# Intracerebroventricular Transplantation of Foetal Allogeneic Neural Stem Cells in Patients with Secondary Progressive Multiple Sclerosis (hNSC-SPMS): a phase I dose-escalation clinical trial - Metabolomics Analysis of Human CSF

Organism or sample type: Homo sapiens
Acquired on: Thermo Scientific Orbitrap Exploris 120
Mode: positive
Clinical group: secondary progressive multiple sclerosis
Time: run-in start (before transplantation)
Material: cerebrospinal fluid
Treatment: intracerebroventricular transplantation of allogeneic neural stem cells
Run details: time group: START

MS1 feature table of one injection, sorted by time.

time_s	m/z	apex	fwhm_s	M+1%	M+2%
226	88.076	1.2e5	3	-	-
226	891.233	1.2e5	4	-	-
226	383.204	1.1e5	3	-	-
226	217.105	1.0e5	7	-	-
226	926.270	8.5e5	7	60	-
226	87.092	7.9e5	1	-	-
226	101.071	4.3e5	1	-	-
226	765.158	2.4e5	4	-	-
226	125.071	2.0e5	2	-	-
226	828.243	1.8e5	4	-	-
226	780.192	1.5e5	2	-	-
226	127.087	1.4e5	2	-	-
226	790.246	1.3e5	4	78	-
226	299.079	1.3e5	4	-	-
226	261.131	1.2e5	5	-	-
226	615.139	8.3e4	2	-	-
226	467.102	6.6e4	1	-	-
227	352.898	3.8e5	1	-	-
227	411.094	2.2e5	2	31	-
227	141.102	2.1e5	3	-	-
227	745.153	2.0e5	1	-	-
227	105.043	1.8e5	2	-	-
227	319.224	1.7e5	1	-	-
227	353.266	1.1e5	1	-	-
227	558.857	8.4e4	1	-	-
227	472.902	7.5e5	2	-	-
227	216.923	6.6e5	1	-	-
227	707.170	5.4e5	2	53	35
227	488.872	4.6e5	1	-	-
227	420.885	4.5e5	1	-	-
227	744.853	4.5e5	2	-	-
227	541.121	3.6e5	3	49	-
227	692.834	2.7e5	1	-	-
227	624.848	2.7e5	1	-	-
227	556.860	2.6e5	1	-	-
227	218.920	2.3e5	1	-	-
227	828.811	1.9e5	1	-	-
227	825.840	1.5e5	1	-	-
227	270.978	1.4e5	2	-	-
227	293.209	1.1e5	2	-	-
